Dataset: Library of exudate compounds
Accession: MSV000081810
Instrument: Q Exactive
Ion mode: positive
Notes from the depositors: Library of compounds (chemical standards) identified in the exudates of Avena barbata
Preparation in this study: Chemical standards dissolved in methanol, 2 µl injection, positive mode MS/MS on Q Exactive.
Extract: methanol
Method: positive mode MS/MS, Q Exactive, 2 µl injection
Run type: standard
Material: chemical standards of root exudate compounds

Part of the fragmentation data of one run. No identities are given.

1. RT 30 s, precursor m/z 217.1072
++++ (> 70 %): 217.107 | +++ (30–70 %): 155.071,173.081 | ++ (10–30 %): 111.045 | + (≤ 10 %): 83.050,89.061,101.061,129.055,199.097,201.113

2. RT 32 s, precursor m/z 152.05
++++ (> 70 %): 152.048 | ++ (10–30 %): 58.066,59.074 | + (≤ 10 %): 59.050,60.887,61.949,87.883,87.977,89.061

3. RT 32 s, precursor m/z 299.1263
++++ (> 70 %): 187.002 | +++ (30–70 %): 130.939 | ++ (10–30 %): 243.064 | + (≤ 10 %): 57.071,59.061,153.014,212.882,283.176

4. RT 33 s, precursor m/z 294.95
++++ (> 70 %): 294.953 | +++ (30–70 %): 157.050,184.021 | ++ (10–30 %): 203.092,240.082,250.988 | + (≤ 10 %): 59.050,101.061,221.119,269.036

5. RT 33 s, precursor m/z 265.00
++++ (> 70 %): 241.988 | +++ (30–70 %): 223.978,256.004 | + (≤ 10 %): 237.994

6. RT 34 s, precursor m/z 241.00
++++ (> 70 %): 213.993,232.004 | +++ (30–70 %): 223.978 | + (≤ 10 %): 209.061

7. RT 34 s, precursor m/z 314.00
++++ (> 70 %): 91.055 | +++ (30–70 %): 149.024,272.971 | ++ (10–30 %): 92.058 | + (≤ 10 %): 150.027,205.087

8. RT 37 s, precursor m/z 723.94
++++ (> 70 %): 473.959 | +++ (30–70 %): 464.958 | ++ (10–30 %): 696.933 | + (≤ 10 %): 241.987,371.224,446.949,464.896,465.956,474.957,687.922

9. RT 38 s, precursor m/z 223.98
++++ (> 70 %): 149.024 | +++ (30–70 %): 177.055 | ++ (10–30 %): 223.978 | + (≤ 10 %): 59.050,150.027,161.133

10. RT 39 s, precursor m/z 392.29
++++ (> 70 %): 149.024 | +++ (30–70 %): 167.034 | ++ (10–30 %): 57.071,71.087,150.027 | + (≤ 10 %): 113.133,141.114,142.119,168.038,279.160

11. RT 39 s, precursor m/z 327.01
++++ (> 70 %): 98.985 | +++ (30–70 %): 174.993 | ++ (10–30 %): 251.001 | + (≤ 10 %): 116.995,327.009

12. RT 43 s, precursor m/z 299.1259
++++ (> 70 %): 187.002 | +++ (30–70 %): 130.939 | ++ (10–30 %): 243.065 | + (≤ 10 %): 57.071,133.087,153.014,283.175

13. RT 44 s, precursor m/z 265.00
++++ (> 70 %): 241.988 | +++ (30–70 %): 223.977,256.004

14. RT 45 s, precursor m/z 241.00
++++ (> 70 %): 213.993 | +++ (30–70 %): 223.978,232.004 | + (≤ 10 %): 209.060

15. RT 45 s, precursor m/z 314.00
++++ (> 70 %): 91.055 | +++ (30–70 %): 149.024,272.971 | ++ (10–30 %): 92.058 | + (≤ 10 %): 150.027,205.087

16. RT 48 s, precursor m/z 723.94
++++ (> 70 %): 473.959 | +++ (30–70 %): 464.959 | ++ (10–30 %): 696.934 | + (≤ 10 %): 342.811,446.950,465.954,467.354,473.895,669.159,708.649

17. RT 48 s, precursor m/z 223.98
++++ (> 70 %): 149.024 | +++ (30–70 %): 177.055 | ++ (10–30 %): 150.027 | + (≤ 10 %): 56.971,83.110,89.061,196.967,223.978

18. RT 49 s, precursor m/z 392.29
++++ (> 70 %): 149.024 | ++ (10–30 %): 57.071,71.087,150.027,167.034 | + (≤ 10 %): 141.114,142.118,168.038,279.159,280.163

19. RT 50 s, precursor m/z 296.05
++++ (> 70 %): 184.020 | +++ (30–70 %): 240.083 | ++ (10–30 %): 250.989,269.036 | + (≤ 10 %): 59.050,87.045,88.076,101.061,162.169,223.977

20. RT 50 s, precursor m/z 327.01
++++ (> 70 %): 98.985 | +++ (30–70 %): 174.993 | ++ (10–30 %): 251.001 | + (≤ 10 %): 327.009

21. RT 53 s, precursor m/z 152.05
++++ (> 70 %): 152.048 | ++ (10–30 %): 58.066,59.074,89.061 | + (≤ 10 %): 59.050

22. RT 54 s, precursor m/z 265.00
++++ (> 70 %): 241.988 | +++ (30–70 %): 223.978,256.004 | + (≤ 10 %): 237.993

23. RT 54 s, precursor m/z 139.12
++++ (> 70 %): 139.123 | ++ (10–30 %): 113.047 | + (≤ 10 %): 70.041,98.036,98.985,116.987,121.040,123.031

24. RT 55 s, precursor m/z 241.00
++++ (> 70 %): 213.993 | +++ (30–70 %): 223.978,232.004 | + (≤ 10 %): 196.967,209.060

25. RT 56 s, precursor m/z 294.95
++++ (> 70 %): 294.953 | +++ (30–70 %): 157.050,184.019 | ++ (10–30 %): 203.092,240.083,250.988 | + (≤ 10 %): 149.025,225.043,241.183,269.034

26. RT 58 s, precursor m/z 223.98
++++ (> 70 %): 149.024 | ++ (10–30 %): 177.055 | + (≤ 10 %): 129.159,164.834,196.967,223.978

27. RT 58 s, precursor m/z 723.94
++++ (> 70 %): 473.960 | +++ (30–70 %): 464.959 | ++ (10–30 %): 696.933 | + (≤ 10 %): 128.914,300.365,446.951,465.953,687.924

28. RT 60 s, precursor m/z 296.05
++++ (> 70 %): 184.020,240.082 | +++ (30–70 %): 250.989 | ++ (10–30 %): 88.077,269.035 | + (≤ 10 %): 59.050,63.886,70.968,87.045,212.862

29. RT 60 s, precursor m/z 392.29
++++ (> 70 %): 149.024 | ++ (10–30 %): 57.071,71.087,150.027,167.034 | + (≤ 10 %): 113.133,141.114,142.118,168.038,279.161

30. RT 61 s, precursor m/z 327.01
++++ (> 70 %): 98.985 | +++ (30–70 %): 174.993 | ++ (10–30 %): 251.001 | + (≤ 10 %): 327.009

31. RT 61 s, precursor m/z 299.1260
++++ (> 70 %): 187.002 | +++ (30–70 %): 130.939 | ++ (10–30 %): 243.064 | + (≤ 10 %): 57.071,133.086,153.014,188.004,283.175

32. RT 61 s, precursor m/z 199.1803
++++ (> 70 %): 74.097,199.181 | +++ (30–70 %): 100.076 | + (≤ 10 %): 69.071,72.045,111.117,182.154

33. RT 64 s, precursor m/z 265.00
++++ (> 70 %): 241.988,265.004 | +++ (30–70 %): 223.977 | ++ (10–30 %): 256.004 | + (≤ 10 %): 196.967

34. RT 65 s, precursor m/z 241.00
++++ (> 70 %): 213.993 | +++ (30–70 %): 223.977,232.004 | + (≤ 10 %): 209.061

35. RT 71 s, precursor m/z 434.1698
++++ (> 70 %): 237.080 | ++ (10–30 %): 238.081,385.118 | + (≤ 10 %): 163.061,181.072,386.119

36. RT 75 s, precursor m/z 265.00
++++ (> 70 %): 241.988 | +++ (30–70 %): 223.978,256.004 | + (≤ 10 %): 59.050,89.061,107.071,115.112,131.107,233.118,247.227

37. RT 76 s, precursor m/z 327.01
++++ (> 70 %): 98.985 | +++ (30–70 %): 174.993 | ++ (10–30 %): 251.001 | + (≤ 10 %): 73.066,131.107,183.102,327.010

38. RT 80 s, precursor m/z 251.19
++++ (> 70 %): 59.050,241.988 | +++ (30–70 %): 223.978 | ++ (10–30 %): 117.092 | + (≤ 10 %): 57.035,89.061,98.985,143.034,175.061,175.134

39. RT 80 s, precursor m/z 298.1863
++++ (> 70 %): 99.045,281.160 | +++ (30–70 %): 249.134 | ++ (10–30 %): 87.045,89.061,117.055,131.071,133.086,161.081,187.002

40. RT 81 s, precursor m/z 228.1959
++++ (> 70 %): 175.149 | +++ (30–70 %): 83.087,95.086,97.102,109.102,193.160,228.197 | ++ (10–30 %): 81.071,133.102,211.170

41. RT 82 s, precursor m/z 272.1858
++++ (> 70 %): 255.160 | +++ (30–70 %): 195.139 | + (≤ 10 %): 196.142,241.128,256.164

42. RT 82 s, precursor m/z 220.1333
++++ (> 70 %): 69.071,202.123 | +++ (30–70 %): 220.134 | ++ (10–30 %): 69.035 | + (≤ 10 %): 70.074,203.127,205.160

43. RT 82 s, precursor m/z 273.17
++++ (> 70 %): 273.168 | +++ (30–70 %): 255.160 | ++ (10–30 %): 195.139,256.163 | + (≤ 10 %): 196.142,199.098,213.092,228.196,241.087,257.164

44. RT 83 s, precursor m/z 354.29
++++ (> 70 %): 103.076 | ++ (10–30 %): 175.134,330.921 | + (≤ 10 %): 59.050,87.045,101.097,104.079,119.071,163.133,354.287

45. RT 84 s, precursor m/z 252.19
++++ (> 70 %): 59.050 | +++ (30–70 %): 117.092,241.988 | ++ (10–30 %): 223.977 | + (≤ 10 %): 57.035,60.054,98.985,118.095,175.134,233.118

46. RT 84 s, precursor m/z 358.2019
++++ (> 70 %): 191.107 | +++ (30–70 %): 358.203 | ++ (10–30 %): 161.097 | + (≤ 10 %): 135.081,173.097,192.111

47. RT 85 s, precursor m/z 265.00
++++ (> 70 %): 241.988 | +++ (30–70 %): 223.978,256.004 | + (≤ 10 %): 237.992

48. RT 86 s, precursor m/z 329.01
++++ (> 70 %): 98.985 | +++ (30–70 %): 174.993 | ++ (10–30 %): 176.990,252.998 | + (≤ 10 %): 89.061,251.001,311.205,329.006

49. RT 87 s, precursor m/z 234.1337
++++ (> 70 %): 234.134 | +++ (30–70 %): 216.124 | ++ (10–30 %): 128.071 | + (≤ 10 %): 84.046,100.077,143.035,190.108,206.140,217.108,217.127

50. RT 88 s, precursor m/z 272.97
++++ (> 70 %): 255.160,272.971 | +++ (30–70 %): 195.139 | ++ (10–30 %): 254.211,256.163 | + (≤ 10 %): 57.071,143.071,196.142,241.086,255.213

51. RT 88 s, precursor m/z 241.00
++++ (> 70 %): 213.993 | +++ (30–70 %): 223.978,232.004 | ++ (10–30 %): 209.061 | + (≤ 10 %): 103.076,196.967,217.021,223.170

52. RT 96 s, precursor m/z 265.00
++++ (> 70 %): 241.988 | +++ (30–70 %): 223.978,256.004

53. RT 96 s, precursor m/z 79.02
++++ (> 70 %): 79.022 | +++ (30–70 %): 63.999 | ++ (10–30 %): 61.012 | + (≤ 10 %): 62.020,62.991

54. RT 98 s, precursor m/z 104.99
++++ (> 70 %): 59.069 | +++ (30–70 %): 58.066 | ++ (10–30 %): 53.040,60.076,60.082,85.085,86.091 | + (≤ 10 %): 76.107

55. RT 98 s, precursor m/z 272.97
++++ (> 70 %): 272.971 | ++ (10–30 %): 255.159 | + (≤ 10 %): 80.992,195.139,196.141,244.851

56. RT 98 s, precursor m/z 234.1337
++++ (> 70 %): 234.134 | +++ (30–70 %): 84.045,128.071 | ++ (10–30 %): 89.061,216.124,217.108,217.131 | + (≤ 10 %): 87.045,100.076,206.139

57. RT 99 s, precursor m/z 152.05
++++ (> 70 %): 152.048 | +++ (30–70 %): 89.061 | ++ (10–30 %): 58.066,59.074 | + (≤ 10 %): 59.050,90.064,93.071,107.071,133.086

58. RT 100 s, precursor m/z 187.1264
++++ (> 70 %): 88.022,187.127 | ++ (10–30 %): 83.086,104.993 | + (≤ 10 %): 105.049,123.081,142.069

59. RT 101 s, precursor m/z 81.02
++++ (> 70 %): 81.018 | +++ (30–70 %): 65.995 | ++ (10–30 %): 63.008 | + (≤ 10 %): 62.011,62.015,63.999,64.015,64.987,64.998,65.002

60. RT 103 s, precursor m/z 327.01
++++ (> 70 %): 98.985 | +++ (30–70 %): 174.993 | ++ (10–30 %): 251.001 | + (≤ 10 %): 327.009
